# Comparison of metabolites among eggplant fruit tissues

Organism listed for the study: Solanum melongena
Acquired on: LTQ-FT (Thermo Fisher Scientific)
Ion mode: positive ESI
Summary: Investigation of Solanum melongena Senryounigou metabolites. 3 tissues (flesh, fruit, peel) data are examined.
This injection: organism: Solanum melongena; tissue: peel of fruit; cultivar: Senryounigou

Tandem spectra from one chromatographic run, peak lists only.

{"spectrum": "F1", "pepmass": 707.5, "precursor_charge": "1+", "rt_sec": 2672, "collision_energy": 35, "peaks": [[317.3,2],[335.4,2],[595.5,100],[596.6,20]]}

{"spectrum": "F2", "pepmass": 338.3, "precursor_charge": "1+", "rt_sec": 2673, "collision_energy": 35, "peaks": [[123.2,3],[135.2,5],[142.1,3],[149.2,6],[156.3,3],[163.2,7],[170.3,3],[177.2,6],[184.4,4],[191.2,4],[198.3,5],[212.3,6],[219.3,4],[226.3,6],[240.3,7],[254.3,6],[268.3,8],[282.4,6],[303.4,70],[304.5,18],[321.3,100],[322.3,18]]}

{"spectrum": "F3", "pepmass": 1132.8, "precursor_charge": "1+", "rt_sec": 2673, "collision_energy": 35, "peaks": [[665.2,2],[1043.4,4],[1101.4,100],[1102.5,8]]}

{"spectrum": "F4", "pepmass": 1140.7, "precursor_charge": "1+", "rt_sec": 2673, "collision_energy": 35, "peaks": [[1010.7,3],[1011.5,3],[1053.6,3],[1054.6,3],[1081.7,100],[1082.7,58],[1083.7,24],[1084.7,5],[1111.9,2],[1112.8,2],[1121.7,37],[1122.7,22],[1123.6,6],[1124.7,2]]}

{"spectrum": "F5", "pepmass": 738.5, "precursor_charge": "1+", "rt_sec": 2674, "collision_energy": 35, "peaks": [[304.4,100],[305.4,18],[306.4,52],[317.3,3],[335.3,28],[336.2,10],[337.4,26],[402.2,6],[595.5,90],[596.5,60],[597.6,21],[598.6,5],[640.7,3],[719.4,7],[720.2,14]]}

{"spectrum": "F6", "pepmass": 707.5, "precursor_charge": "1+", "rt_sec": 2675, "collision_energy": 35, "peaks": [[317.4,4],[521.6,2],[595.5,100],[596.5,19]]}

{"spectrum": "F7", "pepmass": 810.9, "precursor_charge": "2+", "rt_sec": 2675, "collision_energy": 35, "peaks": [[666.1,17],[667.0,5],[679.9,44],[680.8,35],[722.6,12],[723.9,3],[727.7,5],[736.7,100],[737.6,14],[780.5,3],[788.1,17],[789.1,5],[793.6,7],[994.5,6],[995.6,3],[1065.5,9],[1066.5,7],[1164.6,18],[1165.6,14],[1166.6,3],[1221.7,11],[1222.7,6]]}

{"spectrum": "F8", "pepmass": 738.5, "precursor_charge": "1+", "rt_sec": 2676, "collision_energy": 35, "peaks": [[304.3,89],[305.3,20],[306.4,79],[335.3,29],[336.4,5],[337.4,33],[371.6,3],[595.5,100],[596.5,62],[597.6,21],[598.5,5],[693.3,3],[708.1,2],[718.7,3],[719.9,17],[720.8,5]]}

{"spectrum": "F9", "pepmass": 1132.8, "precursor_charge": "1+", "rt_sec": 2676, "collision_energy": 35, "peaks": [[665.4,4],[892.4,3],[1043.4,3],[1083.7,3],[1101.4,100],[1102.4,7]]}

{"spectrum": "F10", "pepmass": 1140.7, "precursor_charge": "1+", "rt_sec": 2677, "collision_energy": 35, "peaks": [[879.6,3],[1010.6,3],[1011.6,2],[1053.6,3],[1081.7,100],[1082.7,53],[1083.7,20],[1084.8,6],[1111.5,4],[1121.6,38],[1122.7,20],[1123.7,8],[1124.7,3]]}

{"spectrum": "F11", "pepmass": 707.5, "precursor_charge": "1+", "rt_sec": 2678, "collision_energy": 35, "peaks": [[317.3,4],[595.5,100],[596.5,22]]}

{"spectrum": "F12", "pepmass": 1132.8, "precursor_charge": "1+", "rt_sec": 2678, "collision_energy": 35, "peaks": [[665.5,3],[1043.5,4],[1101.5,100],[1102.7,7]]}

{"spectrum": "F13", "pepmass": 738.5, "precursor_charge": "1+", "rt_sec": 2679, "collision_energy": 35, "peaks": [[304.4,93],[305.4,22],[306.4,66],[318.4,3],[335.4,35],[336.4,9],[337.4,25],[371.6,4],[402.2,3],[403.3,7],[554.2,4],[570.6,3],[589.0,2],[595.5,100],[596.5,36],[597.6,15],[598.6,2],[719.1,10],[720.3,16]]}

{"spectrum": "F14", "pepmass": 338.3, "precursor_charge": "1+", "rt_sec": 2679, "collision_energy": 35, "peaks": [[109.1,3],[111.1,4],[135.2,7],[149.2,7],[163.2,6],[170.2,4],[177.2,5],[184.3,4],[191.2,4],[198.5,4],[205.3,4],[212.4,6],[226.2,7],[233.3,3],[240.2,7],[254.3,6],[268.4,7],[282.3,5],[303.4,72],[304.4,16],[321.3,100],[322.3,22]]}

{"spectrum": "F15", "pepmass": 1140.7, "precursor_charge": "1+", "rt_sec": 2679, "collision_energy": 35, "peaks": [[1010.6,5],[1011.4,2],[1054.6,2],[1081.6,100],[1082.7,61],[1083.7,17],[1084.7,8],[1112.7,2],[1121.7,41],[1122.6,20],[1123.7,8],[1124.7,2]]}

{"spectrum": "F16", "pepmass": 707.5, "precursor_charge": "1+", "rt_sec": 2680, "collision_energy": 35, "peaks": [[317.4,2],[595.5,100],[596.5,22]]}

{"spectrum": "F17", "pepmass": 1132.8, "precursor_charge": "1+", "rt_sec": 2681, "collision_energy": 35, "peaks": [[665.4,2],[1043.6,5],[1101.4,100],[1102.3,5]]}

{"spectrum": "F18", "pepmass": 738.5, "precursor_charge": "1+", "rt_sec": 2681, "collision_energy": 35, "peaks": [[304.3,100],[305.3,19],[306.4,67],[335.3,34],[336.6,7],[337.4,33],[402.3,4],[595.5,83],[596.5,53],[597.6,17],[598.6,4],[625.5,3],[640.6,3],[680.4,2],[719.5,22],[720.5,12]]}

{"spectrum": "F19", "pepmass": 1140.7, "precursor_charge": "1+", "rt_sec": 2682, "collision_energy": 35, "peaks": [[1010.5,4],[1011.6,2],[1053.6,4],[1054.7,2],[1081.6,100],[1082.7,56],[1083.7,20],[1084.6,6],[1111.6,3],[1121.7,28],[1122.7,24],[1123.6,11],[1124.5,3]]}

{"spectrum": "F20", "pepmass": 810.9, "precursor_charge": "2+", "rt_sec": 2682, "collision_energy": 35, "peaks": [[439.3,3],[666.2,20],[680.1,64],[681.1,14],[722.6,17],[723.4,6],[727.5,5],[736.6,100],[737.6,24],[788.1,16],[789.1,5],[793.0,6],[793.7,8],[994.6,6],[995.7,4],[1065.5,9],[1066.5,5],[1164.6,20],[1165.6,12],[1166.8,5],[1221.6,13],[1222.6,4]]}

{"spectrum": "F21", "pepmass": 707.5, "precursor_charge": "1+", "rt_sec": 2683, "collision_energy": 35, "peaks": [[317.4,3],[577.4,4],[595.5,100],[596.6,27]]}

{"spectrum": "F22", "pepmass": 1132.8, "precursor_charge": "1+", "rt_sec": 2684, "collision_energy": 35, "peaks": [[665.4,2],[1043.5,5],[1101.4,100],[1102.5,4]]}

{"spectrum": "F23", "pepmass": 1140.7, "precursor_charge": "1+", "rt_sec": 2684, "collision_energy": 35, "peaks": [[1010.6,5],[1053.6,5],[1081.6,100],[1082.7,54],[1083.7,19],[1084.8,7],[1111.7,3],[1121.7,33],[1122.7,21],[1123.7,9]]}

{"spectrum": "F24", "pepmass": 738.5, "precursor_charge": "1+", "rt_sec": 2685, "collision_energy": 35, "peaks": [[304.4,100],[305.4,13],[306.4,73],[335.4,42],[336.2,5],[337.4,32],[403.7,2],[513.2,2],[595.4,93],[596.4,35],[597.6,19],[598.6,3],[625.6,2],[640.6,5],[689.5,2],[703.5,2],[719.2,7],[720.2,14]]}

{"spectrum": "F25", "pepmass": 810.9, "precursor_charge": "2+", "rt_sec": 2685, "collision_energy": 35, "peaks": [[666.1,21],[680.1,65],[681.0,8],[681.6,3],[722.3,8],[723.0,3],[728.1,7],[736.6,100],[737.5,24],[788.2,16],[789.2,5],[793.2,9],[794.1,4],[994.4,5],[995.6,3],[1065.5,9],[1066.6,6],[1164.6,17],[1165.7,13],[1166.7,3],[1221.7,7],[1222.7,6]]}

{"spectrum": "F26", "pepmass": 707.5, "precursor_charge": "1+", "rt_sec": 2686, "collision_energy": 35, "peaks": [[317.4,7],[595.5,100],[596.6,20]]}

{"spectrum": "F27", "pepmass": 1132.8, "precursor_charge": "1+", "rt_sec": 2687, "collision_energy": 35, "peaks": [[665.3,3],[1043.6,2],[1101.5,100],[1102.6,6]]}

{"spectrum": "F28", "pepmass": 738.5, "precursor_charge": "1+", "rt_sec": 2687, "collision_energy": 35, "peaks": [[304.3,67],[305.4,9],[306.4,64],[335.3,30],[336.4,15],[337.4,23],[402.2,2],[513.2,2],[545.4,2],[553.4,2],[595.5,100],[596.5,45],[597.5,20],[703.5,2],[719.1,10],[720.0,16]]}

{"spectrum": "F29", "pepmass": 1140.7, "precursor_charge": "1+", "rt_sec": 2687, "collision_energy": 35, "peaks": [[1010.7,7],[1053.7,5],[1081.6,100],[1082.7,52],[1083.7,18],[1084.6,6],[1111.8,5],[1121.7,38],[1122.7,20],[1123.7,10],[1124.7,3]]}

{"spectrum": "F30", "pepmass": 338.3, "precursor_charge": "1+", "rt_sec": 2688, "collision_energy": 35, "peaks": [[123.2,4],[128.1,4],[135.2,4],[149.2,5],[156.2,3],[163.1,5],[170.2,3],[177.2,6],[184.2,6],[191.3,5],[198.3,5],[205.3,4],[212.2,6],[226.3,5],[240.3,6],[254.3,6],[268.3,8],[282.4,4],[303.3,72],[304.4,14],[321.3,100],[322.3,20]]}

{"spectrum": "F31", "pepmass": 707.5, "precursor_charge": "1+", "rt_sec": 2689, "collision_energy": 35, "peaks": [[317.4,2],[577.5,4],[595.5,100],[596.6,24]]}

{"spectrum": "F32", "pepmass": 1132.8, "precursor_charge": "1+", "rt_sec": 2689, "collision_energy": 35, "peaks": [[665.3,3],[1043.5,3],[1101.5,100],[1102.6,3]]}

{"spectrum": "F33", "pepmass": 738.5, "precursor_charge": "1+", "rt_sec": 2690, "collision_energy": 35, "peaks": [[281.3,3],[304.4,100],[305.4,21],[306.4,85],[317.6,4],[335.5,30],[336.5,9],[337.3,29],[402.1,3],[476.7,3],[549.4,3],[559.0,5],[595.5,90],[596.6,30],[597.6,23],[598.4,6],[636.8,3],[641.7,3],[693.5,3],[707.1,4],[719.4,10],[720.3,20]]}

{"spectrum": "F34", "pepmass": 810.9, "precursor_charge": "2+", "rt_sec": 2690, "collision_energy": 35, "peaks": [[308.3,4],[666.1,18],[667.1,4],[680.1,62],[681.1,8],[722.6,15],[727.7,5],[735.9,6],[736.7,100],[737.6,16],[788.2,21],[789.2,5],[793.0,7],[794.0,4],[994.7,6],[1065.6,8],[1066.6,6],[1164.6,20],[1165.6,10],[1166.6,4],[1221.5,8],[1222.6,8]]}

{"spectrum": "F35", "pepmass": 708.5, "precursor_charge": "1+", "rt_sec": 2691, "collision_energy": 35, "peaks": [[317.3,2],[595.5,100],[596.5,37],[597.6,12]]}

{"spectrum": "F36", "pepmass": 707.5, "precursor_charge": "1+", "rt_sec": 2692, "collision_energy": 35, "peaks": [[317.3,3],[595.5,100],[596.5,19]]}

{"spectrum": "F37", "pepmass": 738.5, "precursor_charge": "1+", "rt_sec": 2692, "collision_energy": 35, "peaks": [[304.4,96],[305.4,22],[306.4,77],[307.5,4],[317.4,2],[335.3,36],[336.3,9],[337.5,36],[366.1,2],[402.3,7],[404.5,2],[430.4,3],[595.5,100],[596.5,48],[597.7,13],[598.6,4],[625.6,2],[640.7,4],[680.2,6],[719.1,3],[720.0,13]]}

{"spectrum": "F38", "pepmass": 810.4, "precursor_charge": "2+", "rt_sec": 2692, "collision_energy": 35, "peaks": [[666.2,16],[667.1,5],[680.1,66],[680.8,16],[681.5,5],[722.4,14],[723.0,9],[727.7,8],[736.6,100],[737.5,22],[788.1,23],[789.1,5],[792.9,5],[793.8,5],[995.6,5],[1065.5,10],[1066.7,5],[1164.6,22],[1165.7,15],[1166.7,5],[1221.6,12],[1222.7,9]]}

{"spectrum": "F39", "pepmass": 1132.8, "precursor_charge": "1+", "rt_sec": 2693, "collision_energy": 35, "peaks": [[665.4,4],[1043.5,4],[1101.5,100],[1102.5,6]]}

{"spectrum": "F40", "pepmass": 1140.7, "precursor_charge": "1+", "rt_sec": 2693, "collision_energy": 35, "peaks": [[1010.7,5],[1053.7,3],[1054.7,3],[1081.6,100],[1082.7,56],[1083.7,21],[1084.7,7],[1111.7,4],[1121.7,36],[1122.7,20],[1123.8,8]]}

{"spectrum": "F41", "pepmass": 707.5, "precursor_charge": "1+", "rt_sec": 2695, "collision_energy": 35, "peaks": [[317.4,3],[595.5,100],[596.6,23],[613.4,2]]}

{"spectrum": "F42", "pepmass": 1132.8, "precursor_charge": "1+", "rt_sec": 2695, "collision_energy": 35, "peaks": [[665.4,2],[1043.5,4],[1101.5,100],[1102.5,4]]}

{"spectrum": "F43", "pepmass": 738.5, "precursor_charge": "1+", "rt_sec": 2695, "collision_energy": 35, "peaks": [[304.3,100],[305.4,29],[306.4,53],[307.5,3],[317.1,3],[335.3,37],[336.4,9],[337.4,25],[402.1,4],[404.5,4],[595.5,55],[596.4,37],[597.7,14],[598.5,7],[625.4,3],[718.7,2],[719.9,12],[720.6,3]]}

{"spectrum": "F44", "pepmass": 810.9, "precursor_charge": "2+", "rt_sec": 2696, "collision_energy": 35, "peaks": [[308.1,7],[665.9,19],[666.6,15],[679.8,48],[680.5,64],[681.5,8],[722.7,29],[723.7,7],[727.8,9],[736.4,96],[737.1,100],[738.0,9],[788.2,23],[793.0,12],[793.8,6],[1065.5,18],[1066.6,8],[1164.5,36],[1165.5,17],[1166.6,8],[1221.7,12],[1222.6,10]]}

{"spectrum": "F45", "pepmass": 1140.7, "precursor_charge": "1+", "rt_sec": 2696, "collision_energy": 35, "peaks": [[879.4,2],[914.7,4],[1010.6,5],[1011.7,2],[1053.5,4],[1054.7,2],[1081.6,100],[1082.6,59],[1083.6,28],[1084.7,4],[1111.7,2],[1121.6,41],[1122.7,26],[1123.7,10],[1124.8,3]]}

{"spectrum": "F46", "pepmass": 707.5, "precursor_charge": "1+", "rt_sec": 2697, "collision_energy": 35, "peaks": [[317.4,3],[577.6,3],[595.5,100],[596.6,18]]}

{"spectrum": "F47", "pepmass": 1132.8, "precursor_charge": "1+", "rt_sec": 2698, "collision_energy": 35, "peaks": [[1043.5,5],[1083.8,2],[1101.5,100],[1102.4,4]]}

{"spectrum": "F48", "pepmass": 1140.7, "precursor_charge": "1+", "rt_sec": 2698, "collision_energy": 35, "peaks": [[1010.6,4],[1011.7,3],[1053.7,5],[1054.7,2],[1081.6,100],[1082.7,55],[1083.7,23],[1084.8,4],[1111.7,3],[1121.7,42],[1122.7,24],[1123.7,11],[1124.8,3]]}

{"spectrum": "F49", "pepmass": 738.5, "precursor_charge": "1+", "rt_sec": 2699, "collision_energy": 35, "peaks": [[227.4,2],[304.3,100],[305.5,26],[306.4,81],[310.1,2],[317.4,3],[334.6,3],[335.3,26],[336.3,11],[337.4,23],[402.5,3],[575.2,3],[595.5,76],[596.4,42],[597.5,18],[614.6,2],[625.3,2],[626.4,6],[703.3,3],[718.8,7],[719.8,7],[720.4,12]]}

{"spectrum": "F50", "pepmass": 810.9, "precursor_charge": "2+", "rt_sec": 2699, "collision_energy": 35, "peaks": [[308.2,5],[665.9,9],[666.5,13],[680.1,64],[681.0,17],[722.7,21],[727.7,8],[736.6,100],[737.5,11],[738.2,5],[788.2,22],[789.3,5],[793.2,8],[994.6,6],[1065.6,12],[1066.6,7],[1136.6,3],[1164.5,18],[1165.6,17],[1166.8,3],[1221.5,9],[1222.6,5]]}

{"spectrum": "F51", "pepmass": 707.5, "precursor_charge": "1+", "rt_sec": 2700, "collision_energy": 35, "peaks": [[317.4,4],[595.5,100],[596.5,20]]}

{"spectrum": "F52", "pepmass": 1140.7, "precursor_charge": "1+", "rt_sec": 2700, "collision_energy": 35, "peaks": [[1010.6,4],[1011.7,3],[1053.6,4],[1081.6,100],[1082.6,51],[1083.7,23],[1084.7,5],[1111.7,4],[1121.7,34],[1122.6,22],[1123.6,9],[1124.7,2]]}

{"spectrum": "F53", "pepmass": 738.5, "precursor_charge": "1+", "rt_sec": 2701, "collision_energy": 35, "peaks": [[304.3,100],[305.4,28],[306.5,87],[315.2,2],[317.5,2],[335.5,36],[336.4,6],[337.3,46],[402.2,2],[430.3,2],[595.5,72],[596.5,36],[597.6,11],[627.5,3],[638.7,2],[640.6,2],[679.2,3],[719.2,6],[720.2,15]]}

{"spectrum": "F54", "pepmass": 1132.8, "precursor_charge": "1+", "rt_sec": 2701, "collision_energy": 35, "peaks": [[665.2,2],[1043.5,6],[1101.5,100],[1102.7,4]]}

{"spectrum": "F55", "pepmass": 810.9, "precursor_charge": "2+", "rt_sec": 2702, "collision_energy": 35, "peaks": [[308.2,5],[666.1,29],[680.1,78],[681.1,16],[722.7,25],[723.5,8],[727.8,6],[728.6,5],[736.4,100],[737.1,91],[738.1,10],[788.2,15],[789.1,7],[793.3,11],[994.4,5],[1065.7,12],[1066.6,6],[1164.6,29],[1165.6,16],[1166.6,6],[1221.6,9],[1222.6,10]]}

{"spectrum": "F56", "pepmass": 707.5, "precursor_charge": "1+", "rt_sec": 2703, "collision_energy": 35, "peaks": [[317.3,3],[595.5,100],[596.5,25]]}

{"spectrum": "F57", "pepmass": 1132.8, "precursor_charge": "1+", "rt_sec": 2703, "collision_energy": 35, "peaks": [[665.4,2],[892.5,3],[1043.5,4],[1101.4,100],[1102.6,5]]}

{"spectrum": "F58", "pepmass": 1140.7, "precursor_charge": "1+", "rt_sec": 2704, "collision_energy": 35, "peaks": [[914.7,3],[1010.5,4],[1011.8,3],[1053.6,4],[1054.5,2],[1081.6,100],[1082.6,59],[1083.7,19],[1084.7,7],[1111.6,4],[1121.6,38],[1122.7,23],[1123.8,6],[1124.7,3]]}

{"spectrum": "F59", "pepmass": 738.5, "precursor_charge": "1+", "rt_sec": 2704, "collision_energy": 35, "peaks": [[259.4,2],[304.4,100],[305.5,28],[306.4,71],[335.3,34],[336.4,12],[337.4,35],[379.1,2],[404.3,3],[485.9,2],[584.1,2],[595.4,77],[596.5,18],[597.7,17],[598.6,6],[627.4,2],[640.8,3],[642.3,3],[705.3,3],[718.7,2],[720.0,18]]}

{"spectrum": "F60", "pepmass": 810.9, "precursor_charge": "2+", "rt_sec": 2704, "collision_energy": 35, "peaks": [[308.2,3],[666.1,18],[667.1,3],[680.1,58],[681.2,12],[713.9,2],[722.7,14],[723.6,5],[728.1,4],[736.6,100],[737.6,16],[788.1,15],[789.2,4],[793.6,7],[994.6,5],[1065.4,7],[1066.6,3],[1164.5,18],[1165.5,12],[1166.6,3],[1221.6,8],[1222.6,4]]}

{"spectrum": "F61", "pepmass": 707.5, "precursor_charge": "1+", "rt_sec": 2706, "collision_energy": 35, "peaks": [[317.2,4],[595.5,100],[596.5,22]]}

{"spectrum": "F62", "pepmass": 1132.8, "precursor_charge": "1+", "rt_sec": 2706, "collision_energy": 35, "peaks": [[665.3,2],[1043.5,3],[1083.7,2],[1101.4,100],[1102.4,5]]}

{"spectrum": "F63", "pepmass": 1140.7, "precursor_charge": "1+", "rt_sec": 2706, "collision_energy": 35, "peaks": [[879.8,2],[1010.6,4],[1053.8,5],[1054.7,3],[1081.6,100],[1082.7,55],[1083.6,24],[1084.5,8],[1111.6,3],[1121.6,43],[1122.6,23],[1123.7,8],[1124.7,3]]}
